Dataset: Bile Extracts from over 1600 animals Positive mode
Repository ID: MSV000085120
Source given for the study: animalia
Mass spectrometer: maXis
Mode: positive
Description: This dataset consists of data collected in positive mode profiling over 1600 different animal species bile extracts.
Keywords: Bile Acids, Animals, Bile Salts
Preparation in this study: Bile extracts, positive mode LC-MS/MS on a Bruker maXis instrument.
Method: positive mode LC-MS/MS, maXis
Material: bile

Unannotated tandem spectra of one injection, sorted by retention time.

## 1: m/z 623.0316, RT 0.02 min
(540.006,100), (623.031,93), (477.989,37), (558.016,33), (475.993,22), (393.971,22), (455.987,21), (413.976,17), (415.970,15), (331.955,14), (541.005,11), (289.940,9), (351.955,8), (457.982,6), (395.965,5), (287.948,5), (291.939,5), (373.964,5), (290.928,5), (333.943,5), (269.936,4), (478.983,4), (353.952,4), (559.023,4), (274.934,4), (391.974,3)

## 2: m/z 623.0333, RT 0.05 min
(623.032,100), (540.007,99), (477.987,36), (558.016,33), (455.986,25), (393.969,24), (475.992,22), (415.974,14), (541.010,12), (331.953,12), (413.976,11), (351.959,10), (289.943,10), (353.956,8), (457.983,7), (333.949,6), (352.943,5), (269.937,5), (373.961,5), (478.987,5), (245.941,5), (287.947,4), (291.937,4), (290.922,4), (125.993,4), (292.924,4), (416.955,4), (288.936,4)

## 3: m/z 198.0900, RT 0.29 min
(139.018,100), (113.003,74), (198.089,16), (184.076,15), (166.066,5), (125.003,3), (112.957,2), (175.001,2), (131.008,2), (184.040,2)

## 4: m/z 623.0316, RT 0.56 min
(623.032,100), (540.006,99), (477.989,38), (558.016,28), (475.993,22), (393.969,21), (455.982,18), (415.971,15), (413.979,15), (331.951,11), (541.012,10), (351.958,9), (457.978,6), (289.946,6), (353.951,6), (478.992,5), (269.938,5), (287.949,5), (395.962,4), (291.939,4), (494.000,4), (329.959,4), (477.000,4), (333.953,4), (290.926,4), (559.022,3)

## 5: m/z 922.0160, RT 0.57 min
(922.011,100), (677.992,5), (644.036,4), (790.008,3)

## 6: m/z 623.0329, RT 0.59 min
(540.006,100), (623.032,86), (558.016,39), (477.989,38), (455.986,24), (393.971,23), (475.995,22), (413.978,16), (415.971,16), (541.009,14), (331.955,12), (351.961,11), (289.947,7), (457.987,7), (287.949,6), (353.955,6), (291.935,6), (411.981,5), (478.987,5), (309.948,5), (329.957,5), (352.948,5), (373.964,5), (333.951,5), (290.931,4), (395.969,4), (349.963,4), (269.936,4)

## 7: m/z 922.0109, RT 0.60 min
(922.015,100), (790.004,8), (622.036,4), (526.451,3)

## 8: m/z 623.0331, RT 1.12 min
(540.006,100), (623.033,93), (477.990,36), (558.019,33), (393.968,22), (455.989,20), (475.994,19), (415.972,17), (413.977,15), (541.005,13), (331.955,11), (351.961,8), (457.978,7), (353.956,7), (289.946,7), (395.967,6), (269.938,5), (333.948,5), (291.939,5), (478.982,4), (373.966,4), (559.016,4), (349.957,4), (245.938,4), (391.977,4), (476.984,4), (371.970,4), (125.992,3)

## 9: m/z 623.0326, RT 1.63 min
(540.008,100), (623.032,92), (477.988,37), (558.019,31), (475.994,21), (393.968,21), (455.987,18), (415.969,14), (413.974,12), (541.002,9), (331.952,9), (351.960,8), (289.943,8), (457.983,6), (478.985,5), (291.938,5), (353.947,5), (125.992,5), (269.935,4), (391.976,4), (287.948,4), (373.956,4), (395.966,4), (411.981,4), (290.935,4), (333.939,4), (204.974,3), (349.959,3)

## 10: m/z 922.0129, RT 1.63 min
(922.018,100), (302.160,3), (320.927,3), (677.948,3), (581.954,3), (599.884,3)

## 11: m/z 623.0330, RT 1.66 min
(623.033,100), (540.004,97), (477.989,41), (558.018,40), (475.993,27), (455.989,21), (393.970,21), (415.972,16), (413.976,16), (541.009,12), (331.953,12), (457.981,8), (351.957,7), (395.965,6), (353.956,6), (478.989,5), (289.943,5), (287.949,5), (290.926,5), (248.983,5), (329.956,5), (352.946,4), (291.932,4), (371.964,4), (204.976,4), (125.994,4), (333.952,4), (391.978,4)

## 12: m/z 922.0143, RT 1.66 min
(922.015,100), (789.932,4), (149.022,4), (462.942,3), (678.002,3)

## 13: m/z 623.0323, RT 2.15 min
(540.006,100), (623.031,91), (477.990,44), (558.018,34), (393.970,21), (475.993,21), (455.985,18), (415.973,17), (413.971,13), (331.955,13), (289.944,11), (351.961,11), (541.008,10), (457.988,6), (373.966,6), (287.948,5), (333.949,5), (353.952,5), (559.023,4), (395.965,4), (478.988,4), (602.021,4), (311.943,4), (269.937,4), (274.930,4), (329.961,4), (290.927,4)

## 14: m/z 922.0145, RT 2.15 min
(922.019,100), (790.016,3), (308.183,3), (527.042,3), (701.236,3), (587.422,3), (292.957,2), (677.990,2)

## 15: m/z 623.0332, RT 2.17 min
(540.007,100), (623.032,94), (477.992,40), (558.018,28), (475.995,23), (393.966,20), (455.986,17), (413.974,16), (415.971,16), (331.951,11), (351.961,10), (289.945,10), (541.007,8), (457.981,7), (352.943,6), (333.957,6), (291.940,6), (478.987,5), (353.955,5), (395.968,5), (329.962,4), (287.945,4), (559.018,4), (349.965,4), (311.946,4), (204.973,4), (247.931,4), (414.969,4)

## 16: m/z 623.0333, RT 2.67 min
(540.007,100), (623.031,98), (477.989,38), (558.016,37), (393.970,23), (475.992,22), (455.986,22), (413.977,16), (331.952,13), (415.972,12), (541.009,11), (351.960,10), (289.940,7), (457.987,6), (291.940,6), (559.014,6), (287.951,5), (478.993,5), (333.946,5), (290.924,5), (269.937,5), (267.941,4), (391.973,4), (329.957,4), (416.960,4), (395.969,4), (245.936,4), (204.975,4)

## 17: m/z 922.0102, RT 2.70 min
(922.013,100), (301.073,50), (303.069,8), (302.072,6), (790.001,5), (302.034,4), (236.025,3), (643.998,3), (532.897,3)

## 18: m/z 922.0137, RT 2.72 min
(922.015,100), (301.075,18), (304.071,4), (302.067,3), (319.086,3), (789.952,3), (409.943,3)

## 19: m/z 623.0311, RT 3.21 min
(540.004,100), (623.031,89), (477.988,48), (558.018,37), (455.987,23), (393.969,22), (475.992,22), (413.975,16), (415.973,15), (331.952,12), (541.002,11), (351.959,9), (329.958,8), (457.980,7), (289.946,7), (290.931,5), (333.945,5), (269.935,5), (353.958,5), (373.964,5), (478.995,5), (416.961,4), (274.928,4), (204.975,4), (349.963,4), (291.937,4), (476.995,4), (311.949,4)

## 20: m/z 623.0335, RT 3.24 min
(540.005,100), (623.032,99), (477.990,40), (558.016,31), (475.990,23), (455.987,19), (393.969,18), (413.975,14), (415.970,12), (541.009,11), (331.951,11), (351.959,8), (289.943,7), (478.993,7), (457.980,7), (353.955,6), (291.934,5), (373.965,5), (287.944,5), (329.954,5), (245.938,4), (391.972,4), (333.945,4), (290.928,4), (125.991,4), (411.982,4), (292.925,4), (559.024,4)

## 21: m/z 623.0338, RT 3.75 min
(540.006,100), (623.034,98), (477.989,40), (558.018,34), (475.991,26), (393.969,22), (455.986,17), (413.978,14), (331.955,14), (415.969,14), (541.010,12), (289.941,9), (351.956,7), (457.980,6), (290.929,6), (287.948,5), (125.994,5), (478.982,5), (352.949,5), (395.965,5), (373.962,4), (353.949,4), (311.952,4), (333.950,4), (291.939,4), (354.945,4), (204.974,4), (559.016,4)

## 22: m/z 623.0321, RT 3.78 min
(540.007,100), (623.033,90), (477.990,39), (558.016,35), (393.970,29), (475.993,23), (455.988,23), (413.977,17), (415.974,15), (331.950,12), (541.009,11), (289.945,9), (351.951,8), (478.981,6), (457.979,5), (333.951,5), (373.963,5), (395.958,4), (353.956,4), (125.993,4), (287.947,4), (292.928,4), (291.935,4), (329.956,4), (352.944,4), (290.926,4), (269.933,3), (309.953,3)

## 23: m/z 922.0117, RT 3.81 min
(922.021,100), (789.985,7), (301.140,4), (576.235,4), (677.964,4)

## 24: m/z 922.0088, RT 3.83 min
(421.224,100)

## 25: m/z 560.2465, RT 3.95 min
(558.260,100), (524.251,93), (522.217,69), (178.102,68)

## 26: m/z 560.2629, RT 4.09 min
(560.264,100), (558.241,16), (236.080,4)

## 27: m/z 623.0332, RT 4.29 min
(540.006,100), (623.032,79), (477.989,38), (558.018,33), (475.993,22), (393.970,21), (455.992,20), (413.981,19), (415.973,16), (331.952,16), (541.013,10), (351.961,8), (287.948,8), (457.977,7), (289.941,6), (352.943,6), (269.938,5), (373.968,5), (274.933,4), (291.931,4), (125.991,4), (478.978,4), (290.931,4), (204.974,4), (416.960,4), (559.024,4), (333.954,4), (353.952,4)

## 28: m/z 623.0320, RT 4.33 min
(540.006,100), (623.033,93), (477.991,40), (558.017,30), (393.969,20), (455.983,20), (475.990,19), (541.014,12), (415.974,11), (413.977,10), (331.951,9), (351.962,8), (289.945,7), (457.975,6), (559.023,5), (353.959,5), (311.948,4), (478.980,4), (269.937,4), (395.968,4), (373.964,4), (291.938,4), (352.949,4), (287.947,4), (309.952,4), (349.964,4), (416.956,4), (333.949,3)

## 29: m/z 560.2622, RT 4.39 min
(560.263,100), (558.216,4), (169.983,3), (142.940,3), (213.167,2), (197.978,2), (118.995,2), (470.255,2), (119.082,2), (542.258,2), (292.126,1), (351.138,1), (558.126,1)

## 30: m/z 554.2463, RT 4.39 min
(554.246,100), (536.241,16), (199.989,8), (537.239,6), (217.997,5), (457.333,3), (518.232,3), (552.245,3), (476.344,3), (475.351,3), (119.084,2), (351.099,2), (183.042,2), (380.282,2), (427.148,2), (490.244,2), (537.114,2), (277.104,2), (333.229,2), (457.941,2), (528.740,2), (538.224,2), (545.243,1)

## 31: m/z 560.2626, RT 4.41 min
(560.264,100), (169.991,5), (558.237,5), (126.023,4), (142.941,4), (112.092,3), (544.268,3), (555.253,3), (164.120,3), (504.242,3), (107.083,3), (443.301,3), (437.313,3), (524.248,3), (201.958,3)

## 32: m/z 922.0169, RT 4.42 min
(922.008,100), (480.276,8), (543.250,5), (560.258,5), (790.002,5), (510.131,5), (488.306,5), (416.143,4), (688.193,4), (798.221,4), (577.286,4), (805.380,4)

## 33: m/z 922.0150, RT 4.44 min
(922.019,100), (542.264,11), (295.104,4), (560.261,4), (736.082,4), (789.995,4)

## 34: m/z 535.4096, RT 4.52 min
(535.411,100), (148.001,17), (476.337,12), (477.333,6), (133.102,6), (476.287,5), (338.277,5), (253.194,4), (461.267,4), (413.281,4), (147.120,4), (201.175,4), (478.277,4), (199.162,4), (440.284,4), (471.349,4), (502.242,4), (201.089,4), (145.098,3), (231.152,3), (102.050,3), (466.242,3), (399.317,3), (119.086,3), (484.231,3), (363.293,3), (359.259,3), (175.146,3)

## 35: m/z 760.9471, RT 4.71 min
(464.283,100), (522.283,63), (504.273,34), (465.285,30), (486.265,29), (523.288,17), (466.281,12), (505.273,10), (482.289,10), (487.270,6), (524.285,6), (148.005,4), (522.199,4), (339.264,4), (500.296,3), (467.294,3), (488.253,3), (483.283,3), (464.116,3), (208.070,2), (524.230,2), (484.284,2), (506.267,2), (175.148,2), (201.151,2), (288.142,2), (302.146,2), (300.121,1)

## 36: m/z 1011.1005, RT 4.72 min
(522.285,100), (464.281,99), (482.290,42), (465.284,33), (523.289,31), (500.303,17), (483.297,15), (504.281,14), (524.287,9), (999.610,8), (466.293,7), (501.290,7), (1000.556,4), (544.256,4), (525.293,4), (1000.606,4), (484.280,4), (486.269,4), (482.209,4), (1001.607,4), (501.249,3), (505.298,3), (506.277,3), (433.330,3), (465.195,3), (522.119,3), (981.611,3), (999.518,2)

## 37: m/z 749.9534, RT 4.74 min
(464.282,100), (465.284,39), (482.289,17), (466.279,11), (339.266,6), (215.180,5), (483.280,4), (465.217,3), (288.134,3), (354.172,3), (290.132,3), (464.146,3), (467.273,2), (544.267,2), (622.022,2), (288.088,2), (465.170,2), (340.268,2), (421.237,2), (203.179,2), (208.066,2), (483.248,2), (467.308,2), (260.103,2), (462.260,2), (201.165,2), (316.154,2), (486.267,2)

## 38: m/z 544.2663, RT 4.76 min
(544.267,100), (542.244,6), (541.256,2), (522.277,2), (445.329,2), (210.080,2), (518.207,2), (300.223,1), (413.308,1), (424.503,1), (503.266,1), (438.871,1)

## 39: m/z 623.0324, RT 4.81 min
(540.007,100), (623.035,96), (477.988,39), (558.017,31), (475.994,25), (393.971,24), (455.989,22), (415.971,16), (541.010,15), (413.978,14), (331.953,12), (351.961,11), (289.942,9), (478.984,8), (457.985,7), (311.948,6), (333.946,6), (353.952,6), (287.948,5), (291.934,5), (269.934,5), (395.969,5), (416.960,5), (290.924,5), (352.949,5), (373.950,4), (349.965,4), (125.992,4)

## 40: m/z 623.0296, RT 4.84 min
(540.005,100), (623.033,80), (477.989,39), (558.018,31), (393.970,27), (475.996,26), (455.989,24), (413.975,17), (415.972,16), (331.952,16), (541.005,15), (351.961,9), (457.984,8), (289.941,8), (269.937,6), (353.955,5), (333.954,5), (311.950,5), (373.963,5), (395.960,5), (494.000,5), (204.975,4), (291.938,4), (309.957,4), (287.946,4), (455.932,4), (290.929,4), (478.986,4)

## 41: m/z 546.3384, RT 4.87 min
(546.343,100), (544.266,66), (142.942,5), (473.303,4), (283.246,3), (217.067,3), (469.999,3), (522.276,3)

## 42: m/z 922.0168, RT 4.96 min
(922.012,100), (355.259,13), (473.309,11), (339.258,8), (511.215,8), (500.273,7), (365.303,7), (513.198,6), (512.204,6), (544.281,5), (888.532,5), (645.274,5), (431.294,5), (517.312,5)

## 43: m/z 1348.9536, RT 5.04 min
(432.309,100), (450.319,62), (414.298,57), (433.313,28), (451.324,20), (415.301,17), (899.636,15), (900.643,10), (434.313,4), (452.329,3), (416.304,3), (901.648,3)

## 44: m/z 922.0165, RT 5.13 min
(472.303,100), (922.009,62), (473.298,28), (473.255,18), (494.282,14), (472.214,9), (474.306,9), (415.294,7), (616.232,5)

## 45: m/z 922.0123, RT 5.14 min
(472.296,100), (922.020,79), (473.305,25), (494.278,14), (301.138,8), (470.250,8), (470.297,8), (677.982,8), (495.280,7), (666.262,7), (414.304,7), (349.074,6), (134.987,6), (474.304,6), (336.127,5)

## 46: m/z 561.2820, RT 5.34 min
(142.940,100), (561.287,51), (441.335,6), (439.320,6), (160.956,6), (541.278,4), (197.037,4), (109.096,4), (228.120,4), (413.225,3), (159.120,3)

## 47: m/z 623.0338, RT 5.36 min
(623.031,100), (540.004,94), (477.989,45), (558.017,37), (393.966,27), (475.996,25), (455.986,22), (413.976,16), (331.952,15), (541.010,12), (415.971,12), (351.957,9), (289.945,9), (353.951,8), (457.981,7), (269.938,6), (395.963,5), (291.933,5), (287.953,5), (391.963,5), (329.958,4), (559.030,4), (478.977,4), (290.927,4), (373.973,4), (245.942,4), (267.935,4), (164.923,4)

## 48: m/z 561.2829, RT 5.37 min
(142.939,100), (561.280,41), (144.935,13), (142.912,9), (441.345,9), (160.956,6), (148.004,6), (483.341,6), (459.339,5), (147.126,4), (253.200,4), (365.317,4), (147.058,4), (263.156,4), (558.266,4), (441.296,4), (382.990,4), (542.320,4)

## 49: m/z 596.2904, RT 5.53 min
(573.277,100), (591.288,33), (574.280,32), (555.266,21), (573.163,10), (537.223,8), (576.292,8), (272.108,7), (575.260,6), (142.944,6), (501.225,5), (383.320,5), (321.232,5), (442.327,5), (519.226,5), (561.246,5), (190.955,5), (95.093,5), (574.485,5)

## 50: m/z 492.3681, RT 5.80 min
(184.074,100), (201.165,20), (215.178,16), (382.317,16), (200.132,14), (381.311,11), (255.211,11), (227.182,9), (161.129,9), (456.331,9), (241.184,8), (175.153,8), (149.129,8), (107.091,8), (205.164,7), (213.167,7), (109.106,7), (159.118,6), (201.140,6), (199.144,6), (243.207,6), (257.221,6), (306.205,6), (254.184,6), (280.194,5), (125.007,5), (255.182,5), (457.350,5)

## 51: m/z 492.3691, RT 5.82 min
(184.073,100), (381.320,16), (215.175,12), (125.006,12), (382.324,11), (456.352,10), (201.165,9), (229.203,9), (161.135,9), (147.115,7), (243.206,7), (145.112,7), (255.220,6), (202.170,5), (241.204,5), (207.093,5), (157.100,5), (185.135,5), (109.083,4), (146.109,4), (212.135,4), (189.165,4), (173.122,4), (253.188,4), (337.239,4), (457.341,4), (134.996,4), (199.127,4)
